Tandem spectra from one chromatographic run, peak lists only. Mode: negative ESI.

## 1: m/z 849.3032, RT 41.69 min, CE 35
m/e  relative abundance
325.1042  52
501.3482  39
505.1776  51
515.0121  62
523.1917  999
668.4705  39
686.5720  55
707.5202  40
726.2062  43
804.4211  110
805.2902  126
827.5024  43
830.6499  135
831.3864  54

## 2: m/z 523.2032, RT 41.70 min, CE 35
m/e  relative abundance
155.0460  53
199.1348  394
241.2827  54
270.9373  67
301.2084  210
361.1279  999

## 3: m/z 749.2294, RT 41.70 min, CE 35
m/e  relative abundance
326.2051  913
355.0333  123
374.2609  147
383.2574  98
399.3101  190
402.1522  152
417.1713  711
418.1606  423
570.2703  244
574.4950  461
586.0505  217
587.4369  999
689.4267  147
732.3344  572

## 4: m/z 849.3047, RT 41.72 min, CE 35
m/e  relative abundance
325.2242  187
471.1400  91
500.2758  32
523.2732  999
673.2729  65
728.8655  38
733.0416  60
804.1719  48
805.1690  120

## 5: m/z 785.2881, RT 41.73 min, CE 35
m/e  relative abundance
295.1954  98
299.2256  109
325.1586  500
326.1978  146
457.4200  117
458.1703  111
461.2900  116
609.3868  423
659.6204  161
662.8787  140
736.1181  418
740.3006  999
741.1556  421
766.6356  395

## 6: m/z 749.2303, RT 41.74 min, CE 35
m/e  relative abundance
325.1244  999
326.0919  444
399.3383  237
416.9993  234
449.0975  464
517.3946  207
569.4531  177
587.5259  464
607.4312  219
631.6102  202
642.5918  367
662.6188  350
731.5828  339
732.2337  517

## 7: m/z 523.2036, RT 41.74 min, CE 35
m/e  relative abundance
155.0669  31
199.1127  466
241.0714  67
270.9491  51
301.1902  299
361.1307  999

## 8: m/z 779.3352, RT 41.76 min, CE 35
m/e  relative abundance
301.1967  454
325.1998  564
399.1437  196
571.3660  352
615.2006  880
617.3336  352
681.2427  251
689.3311  403
718.3959  383
719.4803  999
735.3598  350
743.7946  244
760.3385  240
761.4351  662

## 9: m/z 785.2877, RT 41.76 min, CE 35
m/e  relative abundance
299.1255  362
361.2148  244
394.3813  274
457.4318  324
582.2969  281
608.7943  556
609.4598  999
623.5121  593
670.2110  278
695.3370  316
741.4153  928
747.4453  229
766.8876  502
767.6612  263

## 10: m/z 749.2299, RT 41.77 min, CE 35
m/e  relative abundance
326.1602  426
374.3649  286
418.0027  396
430.0713  511
509.3235  216
543.5381  347
544.3941  292
565.1894  260
569.1818  311
570.4496  455
587.5210  999
588.3062  302
649.7167  173
706.1789  185

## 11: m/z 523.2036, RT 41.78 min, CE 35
m/e  relative abundance
155.1193  35
199.1379  434
241.2071  72
271.0937  69
301.1889  179
361.1250  999

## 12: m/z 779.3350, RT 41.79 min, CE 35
m/e  relative abundance
325.2987  449
415.3877  115
451.1426  113
571.1867  280
615.3350  419
617.5048  317
659.0510  216
719.2117  572
731.1635  101
735.3528  260
741.3028  138
742.7982  140
743.4026  373
761.4593  999

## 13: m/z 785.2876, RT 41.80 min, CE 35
m/e  relative abundance
255.3036  93
298.9182  99
315.2611  93
327.3680  115
373.1431  163
447.5029  115
457.2202  141
473.2174  158
517.3779  174
522.0011  68
605.3980  122
609.3446  461
741.4814  155
767.4371  999

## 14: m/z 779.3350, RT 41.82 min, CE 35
m/e  relative abundance
292.2923  205
325.1167  520
436.9290  320
535.4648  211
571.3391  259
615.2570  281
617.4229  942
644.4666  284
717.2078  203
719.5818  552
725.3398  267
735.7656  290
743.6187  686
761.5060  999

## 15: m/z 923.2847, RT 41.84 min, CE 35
m/e  relative abundance
325.1800  596
326.0736  348
354.1583  375
589.5325  324
596.2373  323
605.2580  714
799.1157  387
833.9814  302
843.5901  654
847.2354  286
878.4465  999
879.5743  919
904.7740  735
905.7291  273

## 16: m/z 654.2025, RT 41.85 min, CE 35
m/e  relative abundance
327.1257  204
469.3554  183
478.6637  308
492.2006  422
508.5889  241
515.0952  358
518.3728  289
532.4536  405
536.3185  516
549.3289  279
564.3055  716
626.3826  272
635.6393  999
636.5504  431

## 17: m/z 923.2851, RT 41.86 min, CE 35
m/e  relative abundance
325.0956  855
326.1779  726
416.9630  368
523.3294  328
574.9636  451
641.5034  320
700.8631  289
746.2722  282
747.2793  641
761.4605  284
878.5041  547
879.2465  999
892.5694  439
904.0420  506

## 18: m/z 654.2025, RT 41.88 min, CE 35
m/e  relative abundance
326.1928  215
327.0431  204
478.3963  941
490.7850  554
510.4073  553
532.1437  999
537.8053  222
564.2667  230
572.6540  577
574.1007  205
595.2728  258
610.6699  607
635.2189  172
636.4268  764

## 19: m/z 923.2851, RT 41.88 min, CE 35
m/e  relative abundance
325.1744  417
510.2411  999
598.0480  935
599.3922  551
647.4366  427
648.0596  683
747.8382  937
761.9011  791
819.5262  607
879.2495  782
880.3120  739
905.3265  465
906.3937  438
921.3924  451

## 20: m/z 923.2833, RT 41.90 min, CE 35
m/e  relative abundance
325.1451  999
326.2317  350
461.1821  596
467.2112  303
506.3734  336
553.3289  218
562.4943  244
596.4921  265
601.3509  353
746.3889  577
747.6758  541
879.5419  729
904.3220  406
905.5856  329

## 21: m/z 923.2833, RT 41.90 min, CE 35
m/e  relative abundance
325.0767  390
405.3614  192
598.2356  999
599.4288  469
697.1521  179
747.4147  699
748.4437  225
795.3126  305
826.7036  227
836.2662  205
852.4225  359
879.3287  394
880.3326  376
893.8029  225

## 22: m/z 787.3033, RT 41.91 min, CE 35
m/e  relative abundance
325.1621  431
461.2493  74
537.1906  73
563.4417  94
611.6725  157
625.3508  115
663.4263  142
701.7745  127
742.4581  321
743.4586  306
746.7949  85
767.4081  216
768.5926  999
769.7365  406

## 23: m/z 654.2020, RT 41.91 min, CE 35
m/e  relative abundance
401.1708  341
474.2068  479
477.4358  299
478.5601  431
492.3075  395
536.6641  426
563.6895  815
566.1631  528
572.5128  388
578.5838  306
582.3101  436
610.3746  430
635.9961  999
636.6745  384

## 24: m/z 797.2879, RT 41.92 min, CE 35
m/e  relative abundance
325.0489  216
427.2529  96
470.2250  130
621.6390  202
635.3260  91
675.2435  132
676.4128  153
706.5824  83
710.4000  165
711.1833  490
752.7949  380
753.5098  999
778.5069  219
779.3885  303

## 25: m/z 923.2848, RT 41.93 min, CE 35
m/e  relative abundance
365.3965  260
598.4530  607
612.4991  225
639.6992  403
716.5931  195
761.4595  567
762.3782  376
787.3936  279
811.4498  479
815.8281  371
846.4114  363
880.4140  999
893.0535  354
906.2620  716

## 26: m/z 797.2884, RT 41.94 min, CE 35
m/e  relative abundance
278.7619  157
427.2245  289
470.1407  352
471.2350  281
620.7020  202
634.9464  158
675.1628  438
676.0138  151
710.4453  551
711.3690  588
734.7203  178
752.4169  639
753.1689  999
753.8087  596

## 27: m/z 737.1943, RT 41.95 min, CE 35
m/e  relative abundance
250.9283  148
309.2395  401
324.0813  467
327.2473  818
339.2303  999
399.2322  149
411.2381  214
523.4289  163
561.3690  399
575.4774  348
597.2962  248
606.5385  170
645.3513  911
719.2453  527

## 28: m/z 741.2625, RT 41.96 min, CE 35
m/e  relative abundance
325.1456  583
326.0841  110
490.2248  109
491.2243  167
505.3196  123
565.5184  330
618.6257  248
655.5383  199
662.7007  133
681.5148  695
683.0475  120
697.2003  999
699.4991  420
723.2818  715

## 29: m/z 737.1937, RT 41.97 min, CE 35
m/e  relative abundance
309.2395  376
324.3454  255
327.2599  909
339.3209  999
411.1479  258
501.0806  226
517.5228  177
561.1330  747
575.4200  410
601.2568  176
645.4540  348
676.8414  206
677.5045  181
719.4160  561

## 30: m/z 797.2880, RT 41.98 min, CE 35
m/e  relative abundance
325.1611  88
379.2528  108
427.2523  225
470.3489  202
577.2679  94
621.5074  83
635.0253  117
675.4999  110
710.3145  497
711.3900  553
752.3686  132
753.4271  999
778.4706  133
779.3009  166

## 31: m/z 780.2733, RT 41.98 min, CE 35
m/e  relative abundance
325.1996  999
461.3841  36
552.4659  47
598.3531  38
613.2706  39
617.3701  113
618.3283  39
649.3328  37
670.8232  40
689.3695  95
704.5648  38
735.5016  49
742.9920  72
761.3646  71

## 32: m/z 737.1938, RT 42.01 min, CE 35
m/e  relative abundance
309.0544  266
324.1182  249
327.1863  871
339.2352  999
379.2850  179
487.5339  388
561.4476  552
574.5666  203
575.4716  629
645.4562  345
674.4707  204
692.5349  270
705.3555  260
719.3552  852

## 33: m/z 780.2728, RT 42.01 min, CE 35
m/e  relative abundance
325.1500  999
693.1735  50
718.3608  39
719.3233  54
720.2930  41
735.4249  45
736.4886  34
743.5756  48

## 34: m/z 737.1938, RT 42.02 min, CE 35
m/e  relative abundance
309.0643  258
327.1115  230
339.3668  832
340.2430  283
487.4677  714
561.3977  580
562.4233  667
615.3764  965
645.4460  564
646.5549  659
694.6558  420
702.5387  282
719.4503  999
720.2946  461

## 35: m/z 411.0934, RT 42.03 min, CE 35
m/e  relative abundance
367.1407  999

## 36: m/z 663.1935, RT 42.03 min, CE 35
m/e  relative abundance
234.8678  52
289.2753  52
307.2050  170
337.1813  255
469.3096  51
471.3285  58
487.4281  999
591.4036  53
603.0446  64
603.7094  65
619.3144  224
627.3713  43
644.3975  54
645.3058  464

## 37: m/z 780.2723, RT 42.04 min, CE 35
m/e  relative abundance
325.1603  999
616.5080  37
735.4746  41
736.4978  34

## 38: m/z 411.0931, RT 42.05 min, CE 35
m/e  relative abundance
189.1157  57
206.9269  40
245.1349  89
307.0524  109
367.1292  999
371.2184  47
393.3655  153

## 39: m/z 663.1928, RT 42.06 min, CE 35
m/e  relative abundance
190.9454  59
307.2850  120
337.1625  609
469.4568  95
487.3869  999
541.3235  55
582.6274  33
591.4655  129
603.2854  152
619.3586  268
627.4291  31
633.2534  42
644.8266  168
645.4881  457

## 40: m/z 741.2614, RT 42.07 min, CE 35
m/e  relative abundance
325.1473  807
370.9263  165
431.3524  148
529.3031  180
565.5208  738
617.2722  242
649.4764  145
667.6509  134
681.5003  550
696.2753  999
697.4957  702
699.7378  253
705.5087  166
723.3374  866

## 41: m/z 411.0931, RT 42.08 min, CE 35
m/e  relative abundance
205.0430  44
243.0055  43
350.9348  46
367.0679  999
375.4545  30
379.1142  56

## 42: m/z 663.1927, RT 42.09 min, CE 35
m/e  relative abundance
191.1579  109
307.1757  118
325.3190  139
337.1658  999
487.4855  943
545.2597  45
559.3493  64
591.3271  229
601.6124  56
603.4369  45
615.8929  71
617.5286  50
619.2549  489
645.3668  310

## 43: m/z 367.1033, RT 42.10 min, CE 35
m/e  relative abundance
117.0572  31
119.0218  999
163.0225  86
191.0194  752
193.0405  44

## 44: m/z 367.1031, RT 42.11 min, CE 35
m/e  relative abundance
119.0291  999
162.9749  69
187.0121  36
191.0368  992
193.0521  58
203.0342  36

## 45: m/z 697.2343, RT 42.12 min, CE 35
m/e  relative abundance
354.2856  248
368.1484  261
415.2616  274
520.3462  194
521.0058  281
535.6827  236
565.6393  200
621.8174  459
624.9172  253
636.7374  281
647.1129  274
665.4719  740
678.7408  934
679.5577  999

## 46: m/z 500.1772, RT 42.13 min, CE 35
m/e  relative abundance
413.1986  74
414.3205  53
453.3029  236
454.2998  999
455.2448  959
456.2781  654
463.2725  32
482.1922  36

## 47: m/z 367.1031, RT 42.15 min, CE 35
m/e  relative abundance
118.9448  550
163.0469  53
191.0885  999
193.1057  52

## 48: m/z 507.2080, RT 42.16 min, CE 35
m/e  relative abundance
461.2693  999
489.4055  31

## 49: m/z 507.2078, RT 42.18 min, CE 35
m/e  relative abundance
461.2479  999
489.3611  52

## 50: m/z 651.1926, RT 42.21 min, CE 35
m/e  relative abundance
315.0869  170
447.2728  322
448.4348  108
488.9918  99
490.0178  105
507.3935  597
517.4238  97
527.4301  82
549.3591  166
588.2984  217
605.4411  259
615.6540  142
623.1082  87
633.4039  999

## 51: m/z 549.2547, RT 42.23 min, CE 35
m/e  relative abundance
489.3400  89
503.2690  999
507.3195  34
531.3723  34

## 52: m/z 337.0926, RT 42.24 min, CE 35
m/e  relative abundance
163.1321  43
191.0237  999

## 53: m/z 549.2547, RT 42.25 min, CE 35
m/e  relative abundance
427.4508  34
445.1888  33
489.4124  56
503.3314  999
507.1432  38
531.3668  86

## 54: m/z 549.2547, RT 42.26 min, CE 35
m/e  relative abundance
215.9489  53
264.1287  74
373.1447  56
432.3430  77
446.4667  109
448.3372  85
490.3502  124
491.3560  51
503.4410  109
504.4436  999
506.6687  110
508.4934  135
530.6815  50
532.0312  118

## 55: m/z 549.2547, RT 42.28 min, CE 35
m/e  relative abundance
162.0204  39
401.1265  41
418.4001  64
446.4180  83
490.7111  181
491.5180  77
503.5757  426
504.3671  999
506.4400  88
507.9636  37
509.1641  79
531.4460  42
532.2805  439
533.0158  44

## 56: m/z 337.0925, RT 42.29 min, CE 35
m/e  relative abundance
162.9580  56
191.0274  999

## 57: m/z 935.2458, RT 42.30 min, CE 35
m/e  relative abundance
522.1108  106
523.4542  98
527.1241  198
545.1971  143
562.5396  121
609.3568  999
685.3091  175
733.2993  100
759.4536  193
772.2232  93
773.2899  103
890.2896  975
891.0460  212
916.5609  189

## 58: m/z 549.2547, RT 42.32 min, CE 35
m/e  relative abundance
310.2875  206
327.4016  352
333.2899  181
344.3328  214
399.4031  191
411.3464  257
416.3962  199
432.3461  201
482.2997  185
491.2985  315
504.2643  999
508.3679  193
532.3944  583
533.3073  799

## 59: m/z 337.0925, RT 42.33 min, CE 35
m/e  relative abundance
163.0753  53
190.9908  999

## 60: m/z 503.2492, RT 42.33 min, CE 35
m/e  relative abundance
149.0484  566
191.1314  569
220.8581  999
239.1378  311
241.1926  303
250.9997  886
293.2117  305
299.1574  287
310.9866  660
323.1111  410
403.2896  265
458.9608  501
465.5520  212
484.9478  382

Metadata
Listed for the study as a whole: Petroselinum crispum, blank sample
MS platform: LTQ-FT (Thermo Fisher Scientific)
This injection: cultivar: Paramount; treatment: cultivation shelf grown, 34S labeled; organism: Petroselinum crispum
Title: LC-MS analysis of parsley
Repository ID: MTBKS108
